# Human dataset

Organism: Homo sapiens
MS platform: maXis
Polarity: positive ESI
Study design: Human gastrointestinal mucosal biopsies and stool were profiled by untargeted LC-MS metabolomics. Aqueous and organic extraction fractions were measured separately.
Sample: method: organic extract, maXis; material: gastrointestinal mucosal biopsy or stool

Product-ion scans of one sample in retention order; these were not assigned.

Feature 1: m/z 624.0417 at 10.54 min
Product m/z & Relative intensity \\
331.956 & 33 \\
393.975 & 44 \\
455.992 & 33 \\
477.993 & 61 \\
540.010 & 143 \\
558.020 & 52 \\
622.035 & 1000 \\
624.040 & 31 \\

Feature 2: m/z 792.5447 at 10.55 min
Product m/z & Relative intensity \\
109.098 & 46 \\
111.114 & 61 \\
155.007 & 35 \\
184.069 & 516 \\
185.071 & 134 \\
186.074 & 73 \\
247.240 & 31 \\
265.247 & 125 \\
267.263 & 57 \\
339.278 & 65 \\
341.296 & 78 \\
352.275 & 88 \\
421.262 & 30 \\
605.535 & 1000 \\
606.538 & 448 \\
607.542 & 118 \\
608.543 & 31 \\
788.587 & 34 \\

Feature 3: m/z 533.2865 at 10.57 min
Product m/z & Relative intensity \\
121.066 & 111 \\
140.062 & 154 \\
143.068 & 111 \\
161.956 & 143 \\
167.870 & 118 \\
169.029 & 116 \\
176.988 & 145 \\
181.040 & 114 \\
209.069 & 167 \\
223.101 & 134 \\
233.072 & 116 \\
239.118 & 109 \\
254.153 & 109 \\
257.833 & 147 \\
264.951 & 136 \\
272.924 & 129 \\
275.914 & 131 \\
283.973 & 163 \\
284.066 & 120 \\
306.260 & 131 \\
313.187 & 109 \\
321.219 & 122 \\
323.024 & 127 \\
335.071 & 154 \\
351.834 & 127 \\
392.159 & 127 \\
393.055 & 136 \\
397.737 & 111 \\
474.279 & 129 \\
478.309 & 116 \\
489.406 & 118 \\
494.520 & 125 \\
530.396 & 111 \\
531.374 & 114 \\
531.423 & 165 \\
533.288 & 1000 \\

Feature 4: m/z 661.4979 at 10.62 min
Product m/z & Relative intensity \\
135.113 & 220 \\
140.059 & 93 \\
160.034 & 89 \\
168.058 & 108 \\
179.057 & 94 \\
179.132 & 129 \\
184.065 & 150 \\
206.087 & 101 \\
218.032 & 100 \\
238.241 & 96 \\
239.055 & 117 \\
247.234 & 110 \\
255.148 & 89 \\
264.258 & 464 \\
265.259 & 196 \\
280.252 & 242 \\
290.174 & 112 \\
291.215 & 91 \\
313.895 & 98 \\
330.113 & 100 \\
351.250 & 100 \\
361.173 & 100 \\
362.216 & 119 \\
409.168 & 94 \\
485.763 & 91 \\
502.005 & 91 \\
502.474 & 290 \\
503.482 & 239 \\
504.497 & 91 \\
520.485 & 567 \\
521.489 & 167 \\
524.634 & 108 \\
606.522 & 100 \\
643.488 & 143 \\
659.258 & 1000 \\
659.481 & 124 \\

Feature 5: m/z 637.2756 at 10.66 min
Product m/z & Relative intensity \\
109.095 & 27 \\
124.992 & 23 \\
133.099 & 34 \\
147.112 & 53 \\
148.116 & 21 \\
171.005 & 23 \\
184.062 & 24 \\
201.069 & 21 \\
215.132 & 34 \\
231.055 & 23 \\
231.167 & 23 \\
239.037 & 46 \\
243.166 & 27 \\
245.072 & 33 \\
247.080 & 23 \\
257.043 & 28 \\
265.264 & 33 \\
269.116 & 27 \\
271.193 & 40 \\
283.095 & 37 \\
313.119 & 52 \\
351.159 & 40 \\
355.044 & 32 \\
369.162 & 28 \\
393.070 & 30 \\
394.065 & 23 \\
449.127 & 354 \\
450.130 & 145 \\
451.141 & 23 \\
451.180 & 31 \\
525.150 & 39 \\
581.212 & 102 \\
582.216 & 73 \\
583.207 & 22 \\
584.236 & 29 \\
637.277 & 1000 \\

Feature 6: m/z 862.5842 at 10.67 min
Product m/z & Relative intensity \\
184.065 & 136 \\
252.257 & 135 \\
264.257 & 1000 \\
264.308 & 49 \\
265.260 & 199 \\
266.264 & 64 \\
282.264 & 159 \\
283.009 & 37 \\
490.476 & 66 \\
502.473 & 97 \\
504.478 & 37 \\
520.482 & 664 \\
521.486 & 275 \\
522.497 & 63 \\
581.337 & 31 \\
605.520 & 78 \\
844.575 & 59 \\
845.575 & 58 \\

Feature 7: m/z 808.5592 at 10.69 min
Product m/z & Relative intensity \\
124.995 & 47 \\
146.978 & 368 \\
184.068 & 1000 \\
207.991 & 94 \\
603.515 & 105 \\
604.521 & 34 \\
625.500 & 163 \\
626.502 & 92 \\
627.511 & 53 \\
749.488 & 266 \\
750.490 & 57 \\
751.497 & 41 \\
808.558 & 203 \\

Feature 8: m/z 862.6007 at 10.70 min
Product m/z & Relative intensity \\
184.070 & 116 \\
186.073 & 32 \\
236.228 & 39 \\
247.239 & 37 \\
252.263 & 118 \\
253.268 & 34 \\
256.256 & 41 \\
264.261 & 1000 \\
265.264 & 269 \\
266.267 & 47 \\
282.269 & 145 \\
283.009 & 32 \\
283.269 & 43 \\
490.485 & 77 \\
502.481 & 144 \\
503.488 & 47 \\
504.492 & 47 \\
520.494 & 517 \\
521.495 & 270 \\
522.507 & 53 \\
523.504 & 42 \\
603.504 & 53 \\
605.531 & 97 \\
682.533 & 38 \\
844.588 & 147 \\
845.587 & 33 \\

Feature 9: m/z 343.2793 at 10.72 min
Product m/z & Relative intensity \\
95.085 & 65 \\
95.102 & 89 \\
96.079 & 82 \\
98.982 & 133 \\
104.102 & 68 \\
116.104 & 76 \\
124.999 & 218 \\
126.961 & 66 \\
127.002 & 58 \\
133.069 & 84 \\
135.997 & 62 \\
149.123 & 58 \\
159.138 & 62 \\
162.120 & 90 \\
163.011 & 85 \\
165.162 & 108 \\
166.064 & 58 \\
167.094 & 90 \\
184.070 & 1000 \\
184.132 & 88 \\
185.081 & 86 \\
186.074 & 62 \\
188.872 & 58 \\
199.000 & 54 \\
202.059 & 72 \\
205.191 & 65 \\
210.060 & 70 \\
244.025 & 72 \\
256.152 & 58 \\
256.264 & 61 \\
264.262 & 740 \\
265.179 & 64 \\
265.272 & 62 \\
281.250 & 73 \\
284.289 & 54 \\
324.142 & 56 \\

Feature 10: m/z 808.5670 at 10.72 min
Product m/z & Relative intensity \\
104.102 & 31 \\
124.998 & 57 \\
146.979 & 385 \\
184.070 & 1000 \\
185.073 & 42 \\
207.994 & 45 \\
285.997 & 45 \\
521.250 & 35 \\
603.523 & 148 \\
604.526 & 40 \\
605.532 & 37 \\
625.504 & 206 \\
626.509 & 144 \\
627.513 & 59 \\
749.492 & 242 \\
750.495 & 67 \\
751.499 & 55 \\
808.565 & 409 \\

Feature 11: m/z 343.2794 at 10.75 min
Product m/z & Relative intensity \\
91.054 & 35 \\
98.984 & 109 \\
104.109 & 52 \\
109.102 & 37 \\
110.069 & 31 \\
112.116 & 39 \\
119.087 & 51 \\
124.997 & 262 \\
126.000 & 70 \\
126.937 & 31 \\
127.004 & 48 \\
157.099 & 31 \\
166.060 & 45 \\
173.093 & 55 \\
175.070 & 33 \\
176.982 & 39 \\
183.962 & 31 \\
184.069 & 1000 \\
186.077 & 33 \\
186.180 & 44 \\
192.148 & 45 \\
223.218 & 35 \\
229.198 & 33 \\
256.261 & 69 \\
261.885 & 41 \\
264.264 & 747 \\
265.268 & 176 \\
266.268 & 79 \\
291.914 & 31 \\
295.829 & 32 \\
322.726 & 34 \\
323.155 & 50 \\

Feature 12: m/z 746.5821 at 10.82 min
Product m/z & Relative intensity \\
125.001 & 43 \\
184.077 & 1000 \\
185.081 & 53 \\
265.255 & 66 \\
267.273 & 45 \\
308.301 & 53 \\
603.542 & 31 \\
604.546 & 36 \\
605.560 & 489 \\
606.562 & 267 \\
607.567 & 46 \\

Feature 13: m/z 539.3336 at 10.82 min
Product m/z & Relative intensity \\
95.084 & 83 \\
96.083 & 109 \\
97.099 & 93 \\
120.966 & 82 \\
121.108 & 89 \\
125.000 & 103 \\
157.027 & 98 \\
162.948 & 89 \\
163.080 & 86 \\
184.079 & 207 \\
201.000 & 86 \\
210.071 & 156 \\
211.046 & 100 \\
250.082 & 117 \\
253.012 & 109 \\
260.030 & 109 \\
262.944 & 86 \\
265.280 & 99 \\
293.161 & 166 \\
293.187 & 126 \\
294.164 & 89 \\
313.274 & 86 \\
341.710 & 96 \\
346.005 & 105 \\
350.277 & 93 \\
369.753 & 96 \\
370.261 & 105 \\
370.927 & 143 \\
379.246 & 103 \\
383.333 & 86 \\
389.252 & 93 \\
425.005 & 91 \\
439.110 & 93 \\
459.289 & 86 \\
503.529 & 85 \\
539.335 & 1000 \\

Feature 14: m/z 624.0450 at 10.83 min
Product m/z & Relative intensity \\
393.977 & 34 \\
476.001 & 42 \\
477.999 & 58 \\
540.016 & 141 \\
558.026 & 54 \\
622.042 & 1000 \\
624.044 & 40 \\

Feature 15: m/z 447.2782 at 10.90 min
Product m/z & Relative intensity \\
95.089 & 85 \\
104.106 & 118 \\
108.960 & 81 \\
118.013 & 119 \\
120.065 & 81 \\
129.994 & 77 \\
140.077 & 81 \\
150.988 & 95 \\
158.913 & 105 \\
174.926 & 71 \\
184.071 & 231 \\
184.983 & 73 \\
187.144 & 98 \\
192.934 & 74 \\
216.045 & 81 \\
226.931 & 81 \\
239.100 & 104 \\
248.927 & 87 \\
256.005 & 81 \\
260.201 & 80 \\
268.097 & 88 \\
275.071 & 77 \\
293.134 & 71 \\
299.075 & 77 \\
302.157 & 73 \\
323.004 & 91 \\
326.145 & 92 \\
350.875 & 94 \\
361.971 & 80 \\
364.172 & 74 \\
366.682 & 88 \\
391.213 & 71 \\
393.240 & 71 \\
428.323 & 73 \\
429.327 & 74 \\
447.277 & 1000 \\

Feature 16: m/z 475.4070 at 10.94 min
Product m/z & Relative intensity \\
101.069 & 225 \\
121.102 & 275 \\
145.100 & 246 \\
164.919 & 225 \\
174.932 & 258 \\
180.131 & 225 \\
182.065 & 233 \\
182.919 & 263 \\
184.070 & 513 \\
195.134 & 237 \\
197.121 & 284 \\
198.222 & 220 \\
225.026 & 284 \\
240.090 & 297 \\
285.180 & 352 \\
297.207 & 377 \\
307.023 & 254 \\
309.109 & 233 \\
323.922 & 229 \\
326.338 & 555 \\
328.345 & 280 \\
333.131 & 220 \\
348.044 & 246 \\
352.230 & 250 \\
358.048 & 246 \\
377.109 & 318 \\
382.233 & 280 \\
387.326 & 246 \\
398.400 & 229 \\
407.290 & 394 \\
417.362 & 487 \\
432.252 & 246 \\
434.457 & 242 \\
473.268 & 292 \\
473.389 & 513 \\
475.406 & 1000 \\

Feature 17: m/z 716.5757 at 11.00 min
Product m/z & Relative intensity \\
184.077 & 185 \\
252.272 & 219 \\
253.274 & 47 \\
264.273 & 1000 \\
265.276 & 167 \\
266.280 & 40 \\
272.262 & 49 \\
282.283 & 166 \\
283.286 & 38 \\
506.501 & 81 \\
507.501 & 40 \\
518.498 & 271 \\
519.502 & 139 \\
520.512 & 53 \\
536.511 & 177 \\
537.513 & 59 \\
698.568 & 65 \\

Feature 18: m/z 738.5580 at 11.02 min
Product m/z & Relative intensity \\
97.103 & 22 \\
104.112 & 21 \\
113.099 & 25 \\
161.104 & 30 \\
163.176 & 29 \\
171.119 & 22 \\
177.132 & 27 \\
184.075 & 272 \\
184.109 & 21 \\
185.043 & 21 \\
185.078 & 61 \\
209.157 & 22 \\
214.021 & 23 \\
263.155 & 21 \\
279.263 & 21 \\
301.152 & 30 \\
315.090 & 29 \\
360.283 & 24 \\
389.133 & 25 \\
414.706 & 21 \\
415.991 & 22 \\
533.135 & 20 \\
558.520 & 21 \\
576.503 & 22 \\
596.586 & 21 \\
602.490 & 24 \\
623.509 & 25 \\
624.294 & 22 \\
627.541 & 21 \\
636.336 & 24 \\
638.811 & 23 \\
681.508 & 22 \\
683.497 & 26 \\
735.568 & 26 \\
736.586 & 25 \\
738.559 & 1000 \\

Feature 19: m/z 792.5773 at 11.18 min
Product m/z & Relative intensity \\
184.076 & 438 \\
185.079 & 71 \\
186.081 & 45 \\
247.246 & 35 \\
265.254 & 96 \\
339.297 & 104 \\
341.309 & 91 \\
352.290 & 84 \\
353.292 & 48 \\
354.305 & 34 \\
605.558 & 1000 \\
606.561 & 396 \\
607.564 & 113 \\

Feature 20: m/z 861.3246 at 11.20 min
Product m/z & Relative intensity \\
126.056 & 155 \\
138.056 & 365 \\
144.068 & 151 \\
146.161 & 118 \\
146.981 & 116 \\
149.136 & 148 \\
153.086 & 135 \\
153.127 & 144 \\
168.063 & 226 \\
176.994 & 118 \\
184.070 & 434 \\
185.080 & 127 \\
186.076 & 396 \\
187.083 & 120 \\
204.083 & 1000 \\
206.088 & 129 \\
247.242 & 118 \\
264.264 & 142 \\
265.249 & 260 \\
269.184 & 114 \\
280.988 & 140 \\
283.019 & 292 \\
283.160 & 120 \\
337.262 & 114 \\
355.128 & 161 \\
366.137 & 151 \\
384.140 & 120 \\
425.911 & 118 \\
466.869 & 112 \\
517.401 & 129 \\
548.496 & 114 \\
565.237 & 140 \\
603.543 & 226 \\
605.544 & 194 \\
621.441 & 123 \\
681.512 & 123 \\

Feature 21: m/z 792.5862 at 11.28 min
Product m/z & Relative intensity \\
109.104 & 46 \\
111.120 & 39 \\
135.123 & 48 \\
149.137 & 56 \\
155.014 & 31 \\
184.079 & 533 \\
185.082 & 109 \\
247.250 & 38 \\
265.261 & 97 \\
267.276 & 44 \\
339.300 & 76 \\
341.316 & 69 \\
342.316 & 36 \\
352.298 & 91 \\
353.301 & 51 \\
354.312 & 31 \\
605.566 & 1000 \\
606.571 & 551 \\
607.576 & 132 \\
608.581 & 42 \\

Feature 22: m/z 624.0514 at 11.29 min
Product m/z & Relative intensity \\
393.982 & 46 \\
415.983 & 34 \\
456.001 & 44 \\
476.008 & 44 \\
478.002 & 80 \\
540.023 & 164 \\
541.024 & 30 \\
558.035 & 44 \\
622.048 & 1000 \\

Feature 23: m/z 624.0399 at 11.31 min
Product m/z & Relative intensity \\
393.975 & 38 \\
455.992 & 45 \\
476.000 & 38 \\
477.995 & 54 \\
540.013 & 139 \\
558.023 & 50 \\
622.037 & 1000 \\
624.038 & 43 \\

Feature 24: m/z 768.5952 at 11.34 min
Product m/z & Relative intensity \\
120.970 & 96 \\
125.004 & 89 \\
146.985 & 261 \\
164.012 & 121 \\
169.111 & 53 \\
171.041 & 54 \\
179.108 & 83 \\
183.123 & 59 \\
184.075 & 1000 \\
185.130 & 64 \\
243.127 & 53 \\
246.118 & 58 \\
269.067 & 62 \\
293.290 & 99 \\
330.283 & 56 \\
363.292 & 103 \\
375.259 & 100 \\
392.299 & 54 \\
467.382 & 76 \\
563.555 & 166 \\
564.554 & 143 \\
585.530 & 59 \\
626.524 & 80 \\
627.538 & 56 \\
629.552 & 88 \\
630.562 & 74 \\
631.573 & 412 \\
709.520 & 245 \\
710.528 & 270 \\
711.547 & 115 \\
725.518 & 111 \\
764.690 & 68 \\
765.712 & 56 \\
766.524 & 54 \\
766.574 & 67 \\
768.597 & 275 \\

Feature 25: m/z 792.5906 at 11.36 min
Product m/z & Relative intensity \\
107.088 & 35 \\
135.121 & 51 \\
155.014 & 34 \\
184.079 & 519 \\
185.083 & 42 \\
186.085 & 36 \\
247.249 & 31 \\
264.277 & 30 \\
265.262 & 99 \\
267.274 & 61 \\
268.283 & 32 \\
339.300 & 62 \\
341.316 & 35 \\
352.298 & 115 \\
353.299 & 33 \\
605.570 & 1000 \\
606.571 & 506 \\
607.578 & 115 \\

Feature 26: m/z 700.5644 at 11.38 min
Product m/z & Relative intensity \\
184.072 & 450 \\
185.076 & 63 \\
211.206 & 35 \\
247.237 & 30 \\
252.267 & 103 \\
253.270 & 31 \\
264.267 & 1000 \\
265.269 & 172 \\
282.276 & 143 \\
283.280 & 53 \\
313.270 & 60 \\
339.284 & 51 \\
490.490 & 42 \\
502.496 & 68 \\
503.498 & 49 \\
505.519 & 38 \\
520.503 & 172 \\
521.513 & 33 \\
682.555 & 94 \\
683.562 & 73 \\

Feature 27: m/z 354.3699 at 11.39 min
Product m/z & Relative intensity \\
98.982 & 54 \\
98.996 & 51 \\
100.075 & 58 \\
100.099 & 54 \\
123.078 & 58 \\
124.998 & 51 \\
144.140 & 56 \\
148.085 & 114 \\
149.096 & 67 \\
161.004 & 52 \\
167.060 & 64 \\
172.173 & 73 \\
173.173 & 52 \\
184.072 & 222 \\
185.074 & 55 \\
200.210 & 52 \\
210.229 & 86 \\
217.192 & 58 \\
228.190 & 71 \\
230.138 & 51 \\
243.283 & 56 \\
251.083 & 54 \\
264.265 & 158 \\
266.286 & 63 \\
267.889 & 56 \\
269.055 & 61 \\
270.279 & 63 \\
273.885 & 52 \\
284.293 & 544 \\
285.297 & 152 \\
286.290 & 61 \\
296.808 & 58 \\
312.327 & 56 \\
319.303 & 56 \\
339.314 & 67 \\
354.369 & 1000 \\

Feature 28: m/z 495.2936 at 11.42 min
Product m/z & Relative intensity \\
112.996 & 46 \\
121.096 & 50 \\
163.147 & 54 \\
173.128 & 54 \\
178.019 & 55 \\
181.923 & 48 \\
183.011 & 53 \\
184.070 & 134 \\
185.006 & 59 \\
186.806 & 53 \\
218.896 & 43 \\
229.925 & 50 \\
236.882 & 45 \\
268.001 & 46 \\
269.925 & 46 \\
282.280 & 51 \\
291.091 & 50 \\
295.090 & 45 \\
295.941 & 58 \\
301.134 & 43 \\
302.138 & 57 \\
306.038 & 54 \\
307.134 & 56 \\
321.804 & 46 \\
331.149 & 58 \\
341.157 & 49 \\
356.943 & 49 \\
358.290 & 43 \\
363.206 & 49 \\
364.069 & 60 \\
364.243 & 46 \\
401.099 & 47 \\
423.706 & 55 \\
451.023 & 43 \\
493.440 & 76 \\
495.294 & 1000 \\

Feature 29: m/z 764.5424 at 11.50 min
Product m/z & Relative intensity \\
95.086 & 36 \\
109.107 & 50 \\
135.122 & 58 \\
143.085 & 31 \\
146.986 & 50 \\
147.122 & 33 \\
152.153 & 34 \\
163.152 & 68 \\
164.011 & 45 \\
171.122 & 45 \\
184.078 & 1000 \\
185.080 & 194 \\
186.083 & 40 \\
189.167 & 37 \\
263.246 & 33 \\
269.233 & 34 \\
330.291 & 100 \\
337.283 & 153 \\
338.286 & 62 \\
339.302 & 83 \\
341.317 & 56 \\
391.295 & 40 \\
577.531 & 77 \\
578.543 & 31 \\
605.576 & 36 \\
620.545 & 34 \\
621.502 & 36 \\
623.521 & 750 \\
624.522 & 235 \\
625.530 & 85 \\
626.535 & 32 \\
627.546 & 56 \\
709.535 & 94 \\
761.614 & 35 \\
762.534 & 34 \\
762.610 & 35 \\

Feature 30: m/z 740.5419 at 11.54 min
Product m/z & Relative intensity \\
93.070 & 46 \\
95.092 & 60 \\
107.092 & 51 \\
109.105 & 66 \\
119.091 & 61 \\
134.107 & 35 \\
135.121 & 61 \\
161.139 & 30 \\
163.152 & 32 \\
175.157 & 56 \\
184.080 & 162 \\
245.233 & 77 \\
263.246 & 151 \\
264.247 & 57 \\
306.286 & 143 \\
307.290 & 49 \\
337.282 & 100 \\
338.287 & 42 \\
460.289 & 32 \\
599.519 & 1000 \\
600.520 & 575 \\
601.523 & 170 \\
602.529 & 50 \\
683.514 & 32 \\
737.655 & 31 \\
738.568 & 162 \\

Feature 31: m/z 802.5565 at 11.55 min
Product m/z & Relative intensity \\
121.108 & 44 \\
146.985 & 230 \\
184.078 & 1000 \\
185.082 & 90 \\
264.271 & 40 \\
313.283 & 32 \\
339.298 & 33 \\
362.280 & 58 \\
363.304 & 37 \\
367.290 & 35 \\
389.315 & 99 \\
466.272 & 39 \\
487.237 & 33 \\
597.505 & 83 \\
598.505 & 85 \\
605.560 & 54 \\
619.485 & 420 \\
619.589 & 54 \\
620.488 & 148 \\
621.491 & 90 \\
622.495 & 32 \\
660.619 & 52 \\
743.481 & 292 \\
743.631 & 44 \\
744.481 & 141 \\
745.494 & 86 \\
800.664 & 31 \\
802.555 & 308 \\

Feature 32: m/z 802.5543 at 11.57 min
Product m/z & Relative intensity \\
107.089 & 30 \\
125.005 & 35 \\
131.087 & 49 \\
145.107 & 30 \\
146.985 & 255 \\
147.008 & 34 \\
184.078 & 1000 \\
185.080 & 49 \\
264.272 & 76 \\
313.281 & 35 \\
314.281 & 44 \\
389.318 & 53 \\
525.333 & 32 \\
546.307 & 34 \\
597.503 & 87 \\
598.503 & 32 \\
599.500 & 38 \\
619.484 & 335 \\
620.488 & 157 \\
621.487 & 53 \\
657.594 & 35 \\
659.609 & 67 \\
743.478 & 219 \\
744.488 & 71 \\
802.554 & 218 \\

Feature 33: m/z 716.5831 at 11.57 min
Product m/z & Relative intensity \\
109.104 & 34 \\
125.018 & 37 \\
135.084 & 33 \\
162.083 & 30 \\
184.078 & 1000 \\
185.082 & 64 \\
247.250 & 57 \\
252.274 & 112 \\
254.286 & 31 \\
264.274 & 480 \\
265.278 & 167 \\
266.278 & 47 \\
282.285 & 103 \\
283.289 & 69 \\
313.280 & 42 \\
314.282 & 31 \\
377.238 & 38 \\
409.236 & 31 \\
448.872 & 31 \\
506.503 & 38 \\
518.502 & 76 \\
519.506 & 53 \\
520.519 & 60 \\
536.516 & 102 \\
537.521 & 66 \\
573.501 & 189 \\
574.499 & 124 \\
575.508 & 44 \\
577.526 & 32 \\
698.566 & 38 \\
714.510 & 34 \\

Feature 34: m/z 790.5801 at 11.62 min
Product m/z & Relative intensity \\
109.104 & 38 \\
184.079 & 1000 \\
185.081 & 96 \\
265.259 & 88 \\
339.297 & 33 \\
352.294 & 59 \\
603.550 & 57 \\
605.565 & 559 \\
606.569 & 309 \\
607.574 & 66 \\
787.627 & 35 \\
788.628 & 38 \\

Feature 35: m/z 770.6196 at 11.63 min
Product m/z & Relative intensity \\
109.107 & 37 \\
111.118 & 47 \\
135.119 & 41 \\
146.987 & 39 \\
184.079 & 1000 \\
185.080 & 39 \\
385.281 & 98 \\
386.287 & 35 \\
388.273 & 35 \\
563.555 & 57 \\
564.558 & 40 \\
585.537 & 40 \\
627.545 & 30 \\
631.581 & 140 \\
632.588 & 41 \\
709.529 & 121 \\
710.533 & 74 \\
711.548 & 49 \\
768.603 & 88 \\
770.619 & 42 \\

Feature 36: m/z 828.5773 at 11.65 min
Product m/z & Relative intensity \\
146.987 & 576 \\
147.120 & 39 \\
147.994 & 54 \\
149.142 & 33 \\
168.065 & 37 \\
184.079 & 1000 \\
184.113 & 37 \\
185.087 & 32 \\
195.954 & 31 \\
204.093 & 53 \\
245.232 & 39 \\
264.276 & 160 \\
265.996 & 36 \\
318.319 & 31 \\
337.283 & 65 \\
391.298 & 32 \\
465.254 & 62 \\
489.250 & 43 \\
504.348 & 34 \\
623.521 & 77 \\
624.415 & 34 \\
624.522 & 115 \\
628.629 & 48 \\
645.505 & 781 \\
646.508 & 366 \\
646.583 & 44 \\
647.513 & 87 \\
648.515 & 37 \\
672.440 & 33 \\
687.506 & 34 \\
769.503 & 490 \\
769.617 & 37 \\
770.506 & 153 \\
771.510 & 60 \\
826.616 & 36 \\
828.577 & 565 \\

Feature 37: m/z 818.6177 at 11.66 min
Product m/z & Relative intensity \\
97.107 & 51 \\
125.009 & 49 \\
135.118 & 33 \\
145.186 & 32 \\
146.986 & 54 \\
149.135 & 35 \\
184.079 & 1000 \\
185.083 & 133 \\
186.084 & 64 \\
204.092 & 32 \\
265.261 & 56 \\
339.247 & 38 \\
341.385 & 36 \\
352.294 & 95 \\
382.339 & 32 \\
416.383 & 31 \\
421.310 & 38 \\
449.369 & 33 \\
502.343 & 42 \\
531.713 & 32 \\
603.549 & 33 \\
613.579 & 33 \\
630.579 & 33 \\
631.587 & 155 \\
632.591 & 79 \\
633.602 & 316 \\
634.607 & 223 \\
635.607 & 50 \\
671.629 & 43 \\
739.569 & 47 \\
760.563 & 42 \\
802.558 & 35 \\
805.583 & 35 \\
814.733 & 54 \\
815.517 & 35 \\
816.605 & 51 \\

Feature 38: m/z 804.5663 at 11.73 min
Product m/z & Relative intensity \\
146.985 & 275 \\
184.077 & 1000 \\
185.080 & 39 \\
599.513 & 66 \\
621.496 & 180 \\
622.500 & 78 \\
745.491 & 135 \\
746.492 & 85 \\
804.567 & 144 \\

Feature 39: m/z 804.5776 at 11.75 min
Product m/z & Relative intensity \\
146.987 & 352 \\
184.080 & 1000 \\
185.083 & 33 \\
599.521 & 98 \\
600.526 & 37 \\
621.505 & 280 \\
622.509 & 109 \\
623.515 & 33 \\
745.501 & 183 \\
746.505 & 88 \\
804.576 & 243 \\

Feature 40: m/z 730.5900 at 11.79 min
Product m/z & Relative intensity \\
125.002 & 42 \\
135.119 & 30 \\
146.985 & 245 \\
184.079 & 1000 \\
185.081 & 58 \\
307.307 & 35 \\
339.298 & 290 \\
340.303 & 70 \\
392.304 & 35 \\
523.485 & 94 \\
545.467 & 96 \\
587.515 & 39 \\
669.462 & 90 \\
728.539 & 84 \\
